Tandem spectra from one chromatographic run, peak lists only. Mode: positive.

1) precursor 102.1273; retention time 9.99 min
strong (>30%): 102.1287
weak (<5%): 88.0228

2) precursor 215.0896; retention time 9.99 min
strong (>30%): 215.0888
medium (5-30%): 179.1537 83.0851 121.0278 126.0909

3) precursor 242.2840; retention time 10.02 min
strong (>30%): 242.2817
medium (5-30%): 205.1642 109.1015

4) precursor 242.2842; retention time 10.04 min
strong (>30%): 242.2817
medium (5-30%): 223.0814 202.1806
weak (<5%): 187.1180

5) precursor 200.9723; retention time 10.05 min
strong (>30%): 200.9741 177.9562 132.9563 156.9719
medium (5-30%): 114.9473 139.0854 155.9777 133.9325 157.9797 96.9342

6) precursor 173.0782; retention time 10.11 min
strong (>30%): 173.0774
medium (5-30%): 131.9521 158.9513 125.9623
weak (<5%): 146.9995

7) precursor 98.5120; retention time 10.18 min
strong (>30%): 96.0099 87.0044 97.0101
medium (5-30%): 86.0064 90.9427

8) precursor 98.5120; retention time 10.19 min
strong (>30%): 87.0051 96.0099
medium (5-30%): 97.0109 90.9494 95.0126 87.0864
weak (<5%): 80.9384 86.0046

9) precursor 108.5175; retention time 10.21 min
strong (>30%): 106.0148 96.0097 97.0090 87.0046 98.0139 105.0144 95.0121 107.0143
medium (5-30%): 94.0134 88.0046

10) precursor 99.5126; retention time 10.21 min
strong (>30%): 97.0096
medium (5-30%): 96.0097 98.0073 88.0044 87.0045
weak (<5%): 92.9485 89.0013 74.9372 90.9475

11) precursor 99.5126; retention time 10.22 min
strong (>30%): 97.0095
medium (5-30%): 96.0093 98.0071 88.0037 87.0046
weak (<5%): 92.9482 74.9387

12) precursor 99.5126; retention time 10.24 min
strong (>30%): 97.0098
medium (5-30%): 96.0099 88.0047 98.0079 87.0045
weak (<5%): 90.9482 92.9482 74.9384 97.0922

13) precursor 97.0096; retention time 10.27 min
strong (>30%): 95.0134 97.0110 86.0057
medium (5-30%): 90.9489 85.0051 78.9299 94.0104

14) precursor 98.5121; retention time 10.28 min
strong (>30%): 96.0095 97.0098 87.0045
medium (5-30%): 88.0038 95.0114
weak (<5%): 90.9470 86.0070 96.9708 92.9467

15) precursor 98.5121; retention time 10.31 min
strong (>30%): 96.0092 87.0045
medium (5-30%): 97.0098 88.0043
weak (<5%): 95.0115 90.9473 86.0076

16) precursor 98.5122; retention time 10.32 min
strong (>30%): 96.0095 87.0045
medium (5-30%): 97.0096 95.0124 86.0082 90.9477
weak (<5%): 88.0235 89.9489 77.9967

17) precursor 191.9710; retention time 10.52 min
strong (>30%): 151.9756 164.9856 163.9781 179.9721 148.9914 159.9710 150.9661 191.9699
medium (5-30%): 181.0393 178.9634

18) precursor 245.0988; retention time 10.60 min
strong (>30%): 245.0975
medium (5-30%): 195.9764 216.9127 220.9286 227.9182 231.8909 133.9480 184.9585 221.9850 119.9536

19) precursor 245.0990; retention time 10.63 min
strong (>30%): 245.1000
medium (5-30%): 188.0101 151.9792 215.9044 220.9827 204.9629 147.9794 123.9455 165.0071 90.9675

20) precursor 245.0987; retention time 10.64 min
strong (>30%): 245.1005
medium (5-30%): 211.9362 158.0032 232.8434 85.1031 221.9086 179.0140 104.9504 132.9769 117.9697

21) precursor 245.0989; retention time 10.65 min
strong (>30%): 245.0990
medium (5-30%): 131.9755 224.0022 212.9336 135.9465 171.0770 122.9717 150.9569 221.9807 123.9498

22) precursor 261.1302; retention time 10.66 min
strong (>30%): 261.1276
medium (5-30%): 259.1139 255.9171 221.0201 180.9804 225.9329 159.9909 168.9262 182.0351 191.9711

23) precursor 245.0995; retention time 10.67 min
strong (>30%): 245.0964
medium (5-30%): 177.9845 230.9136 200.9216 217.9216 135.9405 235.8117 133.9476 213.8822 222.0236

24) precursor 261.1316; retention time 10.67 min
strong (>30%): 261.1281
medium (5-30%): 255.9184 215.9386 259.0878 138.1241 232.8989 259.1177 217.0071 220.0031 178.9216

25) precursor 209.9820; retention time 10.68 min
strong (>30%): 175.0936 87.0450
medium (5-30%): 203.9368 172.9774 113.9619 131.9745 179.9770 179.9231 125.9871 203.8786

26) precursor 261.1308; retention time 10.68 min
strong (>30%): 261.1301
medium (5-30%): 201.0305 97.1070 174.9870 225.9461 217.9362 247.9156 191.1515 239.9406 219.9350

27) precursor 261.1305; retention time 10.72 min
strong (>30%): 261.1294
medium (5-30%): 219.9409 243.8844 209.8809 255.9168 113.9630 155.0130 218.9345 259.1150 198.8446

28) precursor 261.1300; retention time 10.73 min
strong (>30%): 261.1324
medium (5-30%): 255.9178 89.9386 171.9809 215.0000 160.1122 227.1643 238.9501 193.9579 159.9682

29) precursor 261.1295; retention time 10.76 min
strong (>30%): 261.1288
medium (5-30%): 210.0187 225.1402 253.0313 151.0275 245.8941 149.9796 162.9136 191.0214 231.8849

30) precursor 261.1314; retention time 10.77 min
strong (>30%): 261.1286
medium (5-30%): 204.9436 256.8873 255.8798 162.9939 140.9998 190.9914 183.9063 153.9501 225.9083

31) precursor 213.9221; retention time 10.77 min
strong (>30%): 213.9202 84.9591 203.9373 143.9981 168.9226 204.9418 131.9318 167.9462 102.9717 172.9505

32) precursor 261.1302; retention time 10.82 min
strong (>30%): 261.1318
medium (5-30%): 105.0295 214.9204 191.0025 102.9716 105.0446 182.1602 243.0298 131.0851 227.1255

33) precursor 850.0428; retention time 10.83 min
strong (>30%): 807.9976
medium (5-30%): 245.9389 809.0005 675.9772 850.0519 247.9350 810.0204 299.9214 359.9451 693.9949

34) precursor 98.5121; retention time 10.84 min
strong (>30%): 96.0099 87.0045
medium (5-30%): 86.0097
weak (<5%): 77.9992

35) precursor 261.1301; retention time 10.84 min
strong (>30%): 261.1270
medium (5-30%): 246.9005 255.8911 179.9073 217.9516 199.1664 251.0778 255.9266 133.9298 186.9242

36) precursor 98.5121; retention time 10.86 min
strong (>30%): 96.0093 87.0044
weak (<5%): 86.0096 95.0086 90.9457 95.0449

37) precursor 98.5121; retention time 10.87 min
strong (>30%): 96.0100 87.0045
medium (5-30%): 86.0063 90.9479 86.9492
weak (<5%): 95.0110 87.1105

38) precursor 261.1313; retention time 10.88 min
strong (>30%): 261.1293
medium (5-30%): 255.9130 177.9813 226.8898 237.9413 119.9807 243.2147 249.9023 203.9168 186.9841

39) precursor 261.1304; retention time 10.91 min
strong (>30%): 261.1297
medium (5-30%): 220.8923 155.9803 240.0193 205.9953 146.9971 84.9596 178.9780 190.9975
weak (<5%): 97.1012

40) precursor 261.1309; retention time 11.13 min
strong (>30%): 261.1317
medium (5-30%): 259.1189 224.8957 129.0975 159.9641 255.8914 153.9542 218.9955 202.0999 181.0325

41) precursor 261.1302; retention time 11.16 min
strong (>30%): 261.1287
medium (5-30%): 184.9872 166.9848 164.9845 186.9730 216.0028 235.1321 238.9470
weak (<5%): 196.9345 120.0277

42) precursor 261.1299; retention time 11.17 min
strong (>30%): 261.1309
medium (5-30%): 95.0884 190.9710 173.8995
weak (<5%): 220.9269 243.0247 113.9614 232.0051 164.9834 257.1042

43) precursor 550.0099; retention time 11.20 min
strong (>30%): 133.9709 115.9595 151.9809
medium (5-30%): 526.9871 536.9955 247.9357 246.9190 527.4951 243.9408 480.9941

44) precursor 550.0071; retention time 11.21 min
strong (>30%): 133.9691 151.9796 526.9869 115.9601 247.9353
medium (5-30%): 90.9460 536.9957 248.9213 496.4769 470.9780

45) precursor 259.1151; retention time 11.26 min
strong (>30%): 259.1157
medium (5-30%): 162.9854 124.1203 227.8967 199.0290
weak (<5%): 203.0042 102.0891 161.0097 126.1383 191.0965

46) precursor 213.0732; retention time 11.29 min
strong (>30%): 213.0740 195.1214
medium (5-30%): 89.0601 186.9361 149.9413 169.9318 167.9496 177.1125 158.0257 173.9997

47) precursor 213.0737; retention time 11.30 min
strong (>30%): 213.0746 167.9544 195.1229
medium (5-30%): 149.9423 196.1329 209.9352 176.9800 191.0202 137.0939 155.0700

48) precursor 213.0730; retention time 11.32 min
strong (>30%): 213.0746 195.1181
medium (5-30%): 149.9435 133.0853 167.9503 188.9497 191.9391 191.9838 173.9539 152.9836

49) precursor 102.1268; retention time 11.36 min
strong (>30%): 102.1274
medium (5-30%): 88.0249 99.5314 89.5667

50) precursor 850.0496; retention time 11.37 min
strong (>30%): 808.0017 245.9363
medium (5-30%): 675.9778 808.9949 243.9415 850.0479 319.9354 212.9140 543.9637 246.9233

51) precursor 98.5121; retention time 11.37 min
strong (>30%): 96.0097 87.0048
medium (5-30%): 86.0046
weak (<5%): 86.8932 87.0508 95.0120

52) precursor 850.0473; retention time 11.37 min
strong (>30%): 808.0021
medium (5-30%): 808.9985 675.9799 850.0502 245.9351 212.9144
weak (<5%): 246.9210 175.9887 247.9350 655.9695

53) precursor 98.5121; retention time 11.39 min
strong (>30%): 96.0093 87.0046
medium (5-30%): 86.0057
weak (<5%): 90.9490 94.0187

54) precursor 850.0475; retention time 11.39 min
strong (>30%): 808.0012
medium (5-30%): 808.9994 850.0487 245.9385 675.9908
weak (<5%): 563.9646 248.9143 317.9487 299.9285 246.9233

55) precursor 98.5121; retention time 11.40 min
strong (>30%): 96.0099 87.0045
medium (5-30%): 95.0128 86.9877 90.9478 90.9292

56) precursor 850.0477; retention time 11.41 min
strong (>30%): 807.9994
medium (5-30%): 245.9400 809.0052 850.0494 675.9733 212.9155 583.9767 299.9299 431.9445 543.9454

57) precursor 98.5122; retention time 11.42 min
strong (>30%): 96.0091 87.0045
medium (5-30%): 86.0505 77.9949
weak (<5%): 97.0109 96.0544 87.0425

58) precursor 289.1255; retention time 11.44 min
strong (>30%): 289.1251 227.2038
medium (5-30%): 195.1164 202.0892 165.1687 161.0871 173.9922 107.0703 287.0848 244.0349

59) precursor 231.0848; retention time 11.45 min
strong (>30%): 231.0835
medium (5-30%): 131.9737 128.9511 165.9563 173.0782 94.0765 108.0451 129.0502 131.1265 213.9247

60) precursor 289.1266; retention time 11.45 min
strong (>30%): 227.1989 287.1062 287.1505 181.1614 139.0732 127.0648 215.0335 209.1310
medium (5-30%): 229.9556

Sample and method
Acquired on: maXis
Sample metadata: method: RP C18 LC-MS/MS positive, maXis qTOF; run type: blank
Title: AMG 500 antibiotics 09222016
